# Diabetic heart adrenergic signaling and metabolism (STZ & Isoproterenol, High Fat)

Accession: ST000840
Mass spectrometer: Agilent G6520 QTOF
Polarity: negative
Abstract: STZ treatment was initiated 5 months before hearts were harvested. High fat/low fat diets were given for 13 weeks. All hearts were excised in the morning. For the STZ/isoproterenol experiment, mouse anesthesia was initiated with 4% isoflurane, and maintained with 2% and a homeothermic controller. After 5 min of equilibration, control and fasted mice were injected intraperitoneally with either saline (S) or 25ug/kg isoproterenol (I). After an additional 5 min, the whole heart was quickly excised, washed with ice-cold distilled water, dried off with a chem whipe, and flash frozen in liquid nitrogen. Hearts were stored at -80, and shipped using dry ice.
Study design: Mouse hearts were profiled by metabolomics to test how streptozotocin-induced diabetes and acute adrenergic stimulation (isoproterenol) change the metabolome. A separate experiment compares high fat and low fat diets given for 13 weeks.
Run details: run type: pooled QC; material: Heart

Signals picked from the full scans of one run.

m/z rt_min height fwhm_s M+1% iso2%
263.106 3.19 2.4e3 49 - -
869.503 3.19 1.6e3 16 - -
596.202 3.19 1.2e3 13 - -
486.275 3.19 1.0e3 14 - -
569.235 3.21 1.5e3 10 - -
1186.114 3.21 1.4e3 9 - -
193.059 3.21 1.3e3 9 - -
143.038 3.21 1.3e3 14 - -
168.058 3.23 2.8e3 40 - -
554.231 3.23 1.7e3 10 - -
806.471 3.23 1.4e3 5 - -
208.061 3.23 8.5e2 10 - -
383.131 3.24 2.4e3 10 23 -
845.504 3.24 1.2e3 20 - -
556.268 3.24 1.1e3 9 - -
938.526 3.24 8.6e2 8 - -
937.975 3.24 8.5e2 88 - -
268.972 3.26 3.6e3 9 - -
303.194 3.26 2.1e3 13 - -
269.043 3.26 1.2e3 41 - -
288.153 3.26 1.2e3 24 - -
213.115 3.28 2.8e3 44 - -
269.045 3.28 1.4e3 44 - -
863.506 3.28 1.1e3 13 - -
762.488 3.28 9.8e2 29 - -
560.417 3.28 8.8e2 12 56 -
326.333 3.28 8.3e2 7 - -
1121.989 3.28 8.2e2 51 - -
590.427 3.29 1.8e3 16 41 -
936.548 3.29 1.2e3 29 - -
418.286 3.29 1.2e3 11 - -
474.345 3.29 8.8e2 11 - -
251.120 3.29 8.8e2 8 - -
575.435 3.31 1.5e3 17 - -
555.224 3.31 1.1e3 14 - -
501.260 3.31 9.0e2 9 - -
558.313 3.31 8.8e2 6 - -
197.021 3.31 8.7e2 14 - -
465.113 3.33 1.2e3 25 - -
606.439 3.33 1.1e3 8 - -
314.156 3.34 2.5e3 12 20 -
616.449 3.34 2.2e3 12 45 -
184.010 3.34 2.0e3 12 - -
445.352 3.34 2.0e3 30 - -
60.990 3.34 1.5e3 31 - -
370.115 3.34 9.3e2 11 - -
434.222 3.36 2.5e3 11 37 -
110.030 3.36 1.3e3 32 - -
371.112 3.36 1.2e3 14 - -
271.088 3.36 1.2e3 31 - -
165.066 3.36 1.1e3 7 - -
461.344 3.36 9.2e2 11 - -
574.432 3.38 4.2e3 17 - -
369.106 3.38 3.4e3 61 - -
143.034 3.39 2.0e3 18 - -
337.082 3.39 1.0e3 23 - -
801.483 3.41 2.8e3 16 53 23
862.516 3.41 1.7e3 9 - -
407.140 3.41 9.2e2 18 - -
602.296 3.41 9.1e2 10 - -
176.037 3.42 1.2e3 67 - -
355.104 3.42 1.2e3 7 - -
602.285 3.42 1.1e3 28 - -
523.264 3.42 1.1e3 14 - -
243.057 3.44 2.9e3 27 - -
399.241 3.44 1.8e3 13 37 -
410.219 3.44 1.1e3 14 - -
410.293 3.44 9.2e2 12 - -
617.456 3.44 8.4e2 8 - -
323.156 3.46 2.2e3 14 - -
339.097 3.46 9.7e2 12 - -
116.962 3.46 8.6e2 20 - -
278.045 3.47 9.0e2 21 - -
620.459 3.47 8.3e2 20 - -
242.068 3.49 4.7e3 39 - -
409.294 3.49 2.9e3 13 - -
260.060 3.49 1.3e3 36 - -
558.302 3.49 1.1e3 17 - -
556.296 3.49 9.9e2 13 - -
151.054 3.51 2.5e3 53 - -
120.034 3.51 1.1e3 10 - -
318.994 3.51 1.1e3 22 - -
125.019 3.51 8.4e2 39 - -
283.019 3.52 1.8e3 29 - -
794.521 3.52 1.7e3 8 - -
492.328 3.52 1.6e3 23 - -
315.126 3.52 1.1e3 11 - -
92.923 3.52 1.0e3 34 - -
821.506 3.54 4.2e3 36 60 -
283.125 3.54 2.1e3 9 - -
341.255 3.54 1.6e3 8 - -
165.068 3.54 1.3e3 24 - -
836.517 3.54 1.2e3 25 - -
353.256 3.54 1.1e3 9 - -
937.980 3.54 1.1e3 19 - -
205.043 3.54 8.3e2 28 - -
588.446 3.56 3.2e3 20 45 -
258.064 3.56 3.0e3 41 - -
846.516 3.56 1.7e3 29 63 -
360.209 3.56 1.1e3 10 - -
